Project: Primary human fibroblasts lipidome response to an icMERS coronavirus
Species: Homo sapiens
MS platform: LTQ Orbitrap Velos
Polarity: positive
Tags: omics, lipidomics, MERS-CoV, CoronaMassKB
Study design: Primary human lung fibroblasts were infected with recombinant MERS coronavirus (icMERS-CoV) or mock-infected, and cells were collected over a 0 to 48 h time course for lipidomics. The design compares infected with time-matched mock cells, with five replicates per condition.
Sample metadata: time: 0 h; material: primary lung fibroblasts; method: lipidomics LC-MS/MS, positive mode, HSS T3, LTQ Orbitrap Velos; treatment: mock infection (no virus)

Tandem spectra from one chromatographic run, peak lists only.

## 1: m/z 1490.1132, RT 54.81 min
758.6931 : 100 / 732.7036 : 88 / 746.7124 : 14
772.7182 : 14 / 915.7351 : 6 / 941.7715 : 5
1431.2307 : 5

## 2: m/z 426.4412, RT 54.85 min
408.4402 : 100 / 409.4130 : 91 / 259.1921 : 64
367.4418 : 17 / 102.1036 : 13 / 397.0101 : 12
155.1321 : 12 / 396.3719 : 11 / 417.7078 : 10
252.2890 : 7 / 245.1808 : 7 / 109.1259 : 6
241.2794 : 6 / 264.1019 : 5 / 345.1508 : 5
178.2010 : 5 / 188.2204 : 5 / 272.2902 : 5
244.2740 : 4 / 381.2859 : 4 / 418.5063 : 4
304.8965 : 4

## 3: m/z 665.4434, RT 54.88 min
609.3798 : 100 / 647.7918 : 94 / 648.6206 : 73
647.1284 : 35 / 184.0849 : 31 / 630.6958 : 24
607.6440 : 14 / 370.9768 : 14 / 603.5005 : 13
605.8702 : 10 / 591.5890 : 9 / 553.4111 : 8
185.0587 : 8 / 383.3902 : 7 / 656.5311 : 7
629.7816 : 6 / 637.6415 : 6 / 547.5277 : 6
382.2423 : 5 / 417.4779 : 5 / 524.3511 : 5
552.5533 : 5

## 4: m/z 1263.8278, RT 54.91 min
972.9088 : 100 / 971.9426 : 66 / 970.9240 : 27
1246.0287 : 27 / 969.9747 : 11 / 664.1749 : 10
630.7281 : 8 / 1152.2841 : 6 / 1187.7030 : 5
957.1255 : 5 / 1007.5846 : 4

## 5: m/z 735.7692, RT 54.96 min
369.3919 : 100 / 368.3887 : 98 / 184.0733 : 77
185.0770 : 23 / 186.0777 : 23 / 187.0810 : 6

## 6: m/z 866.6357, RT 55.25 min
681.7905 : 100 / 808.7261 : 62 / 781.7481 : 23
683.5110 : 15 / 725.7265 : 12 / 807.7181 : 12
735.6690 : 9 / 806.8888 : 7 / 184.1563 : 5
848.8729 : 4

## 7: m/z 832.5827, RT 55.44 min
773.6441 : 100 / 184.0068 : 96 / 772.7111 : 32
649.7028 : 13 / 648.6631 : 6 / 772.0294 : 6

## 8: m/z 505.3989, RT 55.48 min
445.3967 : 100 / 449.4798 : 89 / 463.5308 : 63
486.9202 : 60 / 183.0464 : 55 / 431.4474 : 54
405.7211 : 54 / 469.6690 : 52 / 446.2553 : 52
417.3995 : 52 / 499.9190 : 46 / 377.6937 : 42
267.2911 : 41 / 197.2109 : 40 / 123.0970 : 40
351.3721 : 39 / 281.1369 : 34 / 447.4307 : 33
303.2706 : 32 / 477.6534 : 32 / 473.7068 : 32
407.7758 : 31

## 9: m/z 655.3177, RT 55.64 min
637.6909 : 100 / 281.2937 : 94 / 638.4910 : 91
371.3662 : 42 / 339.9157 : 37 / 636.8360 : 25
599.6323 : 24 / 341.2789 : 23 / 369.4114 : 17
469.5576 : 14 / 597.7134 : 14 / 313.3799 : 13
267.3076 : 12 / 343.4096 : 12 / 539.4590 : 11
595.5579 : 11 / 353.3574 : 11 / 646.1979 : 11
173.1505 : 10 / 147.0997 : 10 / 215.1840 : 10
297.2852 : 10

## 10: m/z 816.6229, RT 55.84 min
631.6172 : 100 / 183.9836 : 17 / 675.6423 : 16
798.7356 : 11 / 718.7256 : 6 / 757.7392 : 5
758.6910 : 5

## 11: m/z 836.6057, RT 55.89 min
184.0288 : 100 / 651.6788 : 27 / 185.0234 : 26
749.7036 : 10 / 186.0239 : 9 / 262.0481 : 7
754.7842 : 7

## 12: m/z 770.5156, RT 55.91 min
727.5988 : 100 / 629.6454 : 20 / 184.0084 : 17
647.6426 : 9 / 386.2955 : 5 / 711.6432 : 4

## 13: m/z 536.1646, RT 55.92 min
281.0514 : 100 / 299.0620 : 92 / 415.0372 : 59
149.0450 : 57 / 344.9768 : 22 / 341.0180 : 16
221.0846 : 14 / 359.0289 : 14 / 223.0639 : 12
326.9662 : 11 / 147.0658 : 9 / 167.0556 : 9
239.0953 : 6

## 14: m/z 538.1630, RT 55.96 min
417.0350 : 100 / 283.0485 : 98 / 149.0449 : 89
301.0591 : 88 / 281.0512 : 79 / 299.0618 : 78
282.0516 : 39 / 300.0621 : 37 / 346.9742 : 29
151.0416 : 23 / 361.0265 : 20 / 343.0157 : 19
221.0843 : 18 / 416.0371 : 16 / 167.0554 : 15
147.0657 : 15 / 415.0363 : 14 / 223.0657 : 13
328.9634 : 13 / 344.9762 : 12 / 150.0438 : 12
345.9768 : 9

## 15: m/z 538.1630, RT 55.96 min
521.2249 : 100 / 505.2175 : 41 / 520.3352 : 15
283.0885 : 10 / 281.0935 : 7 / 504.3905 : 4
282.1045 : 4

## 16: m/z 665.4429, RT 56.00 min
647.5632 : 100 / 609.5419 : 94 / 648.6144 : 51
630.7448 : 30 / 607.7509 : 16 / 553.5187 : 14
184.0510 : 14 / 608.7079 : 13 / 602.8213 : 7
311.3075 : 5 / 584.8297 : 5 / 656.8145 : 5
654.2425 : 5 / 605.6122 : 4

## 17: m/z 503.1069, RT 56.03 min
149.0448 : 100 / 281.0511 : 74 / 299.0617 : 69
415.0367 : 49 / 344.9764 : 43 / 221.0843 : 25
326.9656 : 22 / 341.0176 : 19 / 359.0286 : 17
147.0656 : 17 / 167.0554 : 16 / 239.0950 : 9
264.2685 : 5

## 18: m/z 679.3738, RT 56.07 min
323.3578 : 100 / 662.4761 : 76 / 322.0580 : 46
661.6678 : 24 / 305.3488 : 22 / 623.5886 : 4
660.4278 : 4

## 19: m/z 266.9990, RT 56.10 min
249.2142 : 100 / 221.1253 : 46 / 161.9251 : 28
207.1690 : 22 / 123.0167 : 20 / 197.1278 : 18
111.0427 : 18 / 185.1193 : 12 / 224.1006 : 11
231.1718 : 11 / 137.0639 : 10 / 256.9422 : 9
211.2591 : 7 / 121.0809 : 7 / 154.2001 : 6
238.1616 : 6 / 209.1391 : 6 / 56.9473 : 5
219.7859 : 5 / 239.1226 : 5 / 166.0806 : 5
126.1087 : 4

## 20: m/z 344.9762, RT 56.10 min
327.3210 : 100 / 287.1918 : 56 / 205.2203 : 52
234.2894 : 48 / 109.0627 : 38 / 289.3261 : 35
261.2612 : 22 / 315.2108 : 19 / 161.1351 : 16
163.0945 : 16 / 248.0917 : 15 / 203.2180 : 15
330.0573 : 10 / 317.3155 : 9

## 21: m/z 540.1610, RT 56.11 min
283.0483 : 100 / 301.0589 : 90 / 419.0323 : 75
149.0448 : 60 / 151.0414 : 43 / 285.0457 : 36
302.0594 : 33 / 284.0486 : 31 / 303.0566 : 30
417.0343 : 26 / 282.0512 : 25 / 281.0511 : 25
300.0620 : 24 / 299.0610 : 22 / 418.0346 : 20
346.9740 : 18 / 348.9723 : 18 / 150.0438 : 14
345.0116 : 13 / 223.0787 : 12 / 343.0155 : 12
361.0257 : 11

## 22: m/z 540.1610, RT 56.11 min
523.2271 : 100 / 507.1681 : 44 / 522.6010 : 14
283.0638 : 10 / 285.0519 : 4

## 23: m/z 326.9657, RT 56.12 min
251.0467 : 100 / 309.2609 : 25 / 177.2046 : 13
308.2496 : 12 / 285.3488 : 9 / 253.1915 : 9
267.1038 : 8 / 108.0578 : 8 / 155.0749 : 6
222.2297 : 4

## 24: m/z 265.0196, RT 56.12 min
265.0198 : 100 / 222.9770 : 3 / 223.9779 : 2
249.9942 : 1

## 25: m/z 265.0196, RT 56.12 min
255.0260 : 100 / 133.0843 : 47 / 207.2634 : 30
206.1581 : 28 / 151.1147 : 23 / 249.2133 : 15
111.0820 : 13 / 248.2267 : 13 / 246.2323 : 12
153.0846 : 11 / 193.2083 : 10 / 183.1691 : 9
165.1417 : 9 / 121.1583 : 6 / 125.9853 : 6
107.0729 : 5 / 150.1507 : 5 / 169.1003 : 4

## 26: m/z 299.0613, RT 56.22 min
281.1548 : 100 / 199.1350 : 78 / 253.3055 : 31
263.1196 : 18 / 193.1484 : 18 / 211.1481 : 17
283.0345 : 15 / 267.2644 : 15 / 239.1055 : 13
131.9621 : 13 / 255.2131 : 11 / 99.0804 : 11
228.2832 : 10 / 197.0114 : 10 / 171.0982 : 9
145.1620 : 7 / 209.1065 : 7 / 181.1432 : 7
177.0720 : 6 / 206.1184 : 6 / 187.2054 : 5
138.0177 : 5

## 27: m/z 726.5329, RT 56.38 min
365.3181 : 100 / 364.3473 : 86 / 366.3173 : 45
362.3536 : 30 / 708.6738 : 29 / 707.6985 : 20
361.3637 : 20 / 363.3861 : 17 / 666.6244 : 5

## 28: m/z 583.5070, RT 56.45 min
471.3015 : 100 / 527.3640 : 48 / 279.2679 : 19
583.5117 : 16 / 415.2388 : 7 / 95.0852 : 7
93.0695 : 4 / 121.1011 : 4 / 135.1168 : 4

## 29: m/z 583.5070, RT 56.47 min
527.3898 : 100 / 279.2528 : 23 / 565.5862 : 16
471.4191 : 8

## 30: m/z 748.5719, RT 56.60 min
184.0147 : 100 / 185.0033 : 22 / 364.3043 : 20
704.6545 : 14 / 705.5959 : 13 / 624.6483 : 11
385.3319 : 8 / 186.0179 : 6 / 730.6307 : 6

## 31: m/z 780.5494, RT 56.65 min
639.6537 : 100 / 721.6079 : 96 / 597.6349 : 19
184.0144 : 9

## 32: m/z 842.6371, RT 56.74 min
657.6841 : 100 / 784.7727 : 17 / 783.6539 : 16
656.7206 : 8 / 655.7072 : 7 / 701.6766 : 6
824.8738 : 6 / 184.0139 : 6

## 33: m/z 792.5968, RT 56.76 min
651.6664 : 100 / 184.0623 : 88 / 607.7232 : 58
606.7438 : 13 / 605.7496 : 8

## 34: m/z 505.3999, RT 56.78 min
487.4005 : 100 / 283.0108 : 9 / 497.0119 : 9
488.4600 : 8 / 281.1254 : 7 / 447.4158 : 7
446.4860 : 7 / 449.4612 : 7 / 295.2479 : 5
123.0687 : 5 / 299.0322 : 4 / 249.2116 : 4

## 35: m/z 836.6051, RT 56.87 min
183.9837 : 100 / 651.6221 : 28 / 184.9794 : 26
777.7430 : 10 / 186.0600 : 8 / 749.6694 : 6

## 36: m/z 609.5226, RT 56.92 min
591.5862 : 100 / 279.2533 : 83 / 355.0951 : 81
305.3091 : 69 / 269.2202 : 32 / 592.6655 : 24
551.6672 : 19 / 287.2482 : 19 / 553.5988 : 18
517.6309 : 17 / 573.6617 : 15 / 535.6739 : 15
285.2996 : 14 / 267.2202 : 11 / 451.5183 : 10
161.0973 : 10 / 203.2281 : 9 / 552.8658 : 9
574.6711 : 7 / 497.4594 : 7 / 577.3448 : 6
245.2676 : 6

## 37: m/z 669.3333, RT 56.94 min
652.3400 : 100 / 295.3173 : 100 / 340.0936 : 32
277.3195 : 12 / 650.9980 : 8

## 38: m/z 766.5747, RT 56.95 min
184.0288 : 100 / 625.6243 : 61 / 526.4260 : 11
668.6312 : 5

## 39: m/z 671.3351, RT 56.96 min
654.2256 : 100 / 295.2476 : 45 / 297.2568 : 23
296.2644 : 19 / 342.0206 : 13 / 340.0252 : 9
277.2757 : 7 / 340.9585 : 6 / 652.7030 : 4

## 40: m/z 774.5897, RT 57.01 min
184.0220 : 100 / 184.9998 : 23 / 730.6203 : 19
731.6193 : 15 / 650.6572 : 9 / 390.3295 : 6
186.0115 : 6 / 649.7264 : 4

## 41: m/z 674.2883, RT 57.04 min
364.3279 : 100 / 656.7475 : 51 / 657.5655 : 29
311.3563 : 12 / 297.2132 : 10 / 319.3270 : 10
655.8109 : 9 / 613.7822 : 7 / 637.7669 : 5
235.1944 : 5 / 309.3441 : 5 / 532.8738 : 5
599.2759 : 4 / 339.3455 : 4

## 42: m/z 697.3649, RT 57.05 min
599.6754 : 100 / 572.7081 : 24 / 679.5049 : 20
680.6146 : 17 / 577.7514 : 14 / 573.6875 : 9
639.8326 : 9 / 311.3709 : 8 / 441.4914 : 7
469.5170 : 7 / 371.3038 : 6 / 653.5853 : 6
688.6602 : 6 / 654.6766 : 6

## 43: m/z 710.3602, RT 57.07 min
586.6503 : 100 / 585.7093 : 93 / 692.7594 : 21
691.8784 : 15 / 664.7152 : 14 / 350.3603 : 10
675.8560 : 9 / 563.7383 : 8 / 667.6723 : 7
609.0018 : 7 / 647.8373 : 6 / 654.6488 : 6
530.7652 : 6 / 693.7130 : 6 / 184.1168 : 6
611.8231 : 5 / 665.6542 : 5 / 548.7484 : 5
575.8527 : 5 / 666.7132 : 5 / 564.6122 : 4
584.6952 : 4

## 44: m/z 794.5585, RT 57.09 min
184.0733 : 100 / 653.5471 : 26 / 611.5003 : 16
185.0769 : 15 / 146.9818 : 10 / 735.4933 : 8
589.5193 : 6 / 264.2686 : 5 / 186.0777 : 4

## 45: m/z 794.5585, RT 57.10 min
653.6847 : 100 / 735.6071 : 43 / 652.7948 : 27
184.0489 : 24 / 611.6656 : 8 / 614.7538 : 8
264.2722 : 4 / 651.7258 : 4 / 185.0189 : 4

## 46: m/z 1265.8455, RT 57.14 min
958.8777 : 100 / 957.9786 : 51 / 1103.9545 : 26
832.7400 : 26 / 1248.3142 : 20 / 1157.9296 : 17
826.8315 : 15 / 350.8729 : 14 / 619.0405 : 14
473.5621 : 10 / 1230.9418 : 10 / 975.0005 : 8
1185.0919 : 8 / 490.6528 : 7 / 1166.6832 : 7
634.7880 : 5 / 1063.3010 : 4

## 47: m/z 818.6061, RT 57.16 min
184.0428 : 100 / 677.6998 : 29 / 759.6091 : 22
635.6413 : 5 / 633.8027 : 4

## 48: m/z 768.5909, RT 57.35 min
183.9960 : 100 / 627.6140 : 48 / 709.5665 : 11

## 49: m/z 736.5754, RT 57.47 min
184.0734 : 100 / 185.0769 : 25 / 186.0776 : 10

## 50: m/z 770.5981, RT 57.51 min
183.9730 : 100 / 184.9753 : 23 / 629.6257 : 21
710.5952 : 7 / 185.9964 : 7 / 711.5415 : 6
628.5935 : 4

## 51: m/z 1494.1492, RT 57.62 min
760.6986 : 100 / 734.6977 : 95 / 774.7366 : 15
748.7608 : 14 / 943.7655 : 6 / 1435.2169 : 5
917.7509 : 5

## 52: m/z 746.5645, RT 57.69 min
605.6519 : 100 / 183.9954 : 59 / 604.7225 : 21
603.6395 : 10

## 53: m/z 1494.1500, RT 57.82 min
761.6862 : 100 / 735.6603 : 89 / 760.7145 : 62
734.6688 : 59 / 762.6750 : 52 / 736.6625 : 44
749.6885 : 16 / 775.7122 : 15 / 1437.1935 : 10
748.6652 : 9 / 776.7423 : 8 / 774.6678 : 8
944.7085 : 7 / 918.7390 : 6 / 945.8163 : 5
750.7391 : 5

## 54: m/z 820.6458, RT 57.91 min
184.0099 : 100 / 679.7043 : 96 / 761.6802 : 30
637.6225 : 9 / 762.7932 : 5

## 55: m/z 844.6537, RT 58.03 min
786.6782 : 100 / 659.7185 : 76 / 703.6273 : 74
785.6769 : 73 / 183.9919 : 35 / 826.7706 : 24
784.7024 : 23 / 588.4221 : 11 / 505.5574 : 6
562.3868 : 5 / 504.5207 : 5 / 661.7471 : 5

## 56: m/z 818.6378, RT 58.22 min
760.6713 : 100 / 184.0021 : 72 / 677.5158 : 36
759.6383 : 33 / 633.6547 : 31 / 775.7095 : 11
504.4571 : 10 / 758.9509 : 9 / 635.6403 : 5
676.1451 : 5 / 552.4373 : 4

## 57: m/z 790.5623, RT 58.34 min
184.0733 : 100 / 649.5168 : 47 / 185.0768 : 35
186.0777 : 27 / 164.0083 : 16 / 747.4933 : 12
627.5332 : 10 / 731.5007 : 8 / 187.0814 : 5
120.9661 : 5

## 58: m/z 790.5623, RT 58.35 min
184.0439 : 100 / 605.7175 : 65 / 747.6290 : 58
649.6612 : 58 / 185.0569 : 34 / 731.6584 : 29
186.0289 : 28 / 187.0755 : 4

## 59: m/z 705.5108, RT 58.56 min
184.0160 : 100 / 687.6803 : 17 / 184.9992 : 15
647.6290 : 14 / 686.8315 : 6 / 365.3599 : 5
649.6057 : 5 / 593.6341 : 5 / 186.0786 : 5

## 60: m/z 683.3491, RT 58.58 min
309.2962 : 100 / 665.9238 : 65 / 666.5259 : 63
340.0600 : 27 / 342.3604 : 18 / 664.6326 : 14
291.3026 : 12 / 627.5351 : 12 / 459.3362 : 8
552.6635 : 7 / 515.4508 : 4

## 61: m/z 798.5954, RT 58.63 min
184.0734 : 100 / 755.4979 : 17 / 657.5209 : 17
164.0084 : 9 / 487.2218 : 7 / 120.9661 : 7
307.2994 : 5

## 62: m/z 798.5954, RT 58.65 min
755.6214 : 100 / 183.9893 : 21 / 657.6387 : 20
739.5792 : 11 / 675.6453 : 10 / 414.3313 : 5

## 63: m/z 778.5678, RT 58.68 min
393.3371 : 100 / 390.3309 : 79 / 392.3577 : 77
394.3288 : 39 / 760.6891 : 37 / 386.3268 : 35
389.3689 : 28 / 385.3290 : 20 / 759.6940 : 18
387.3372 : 17
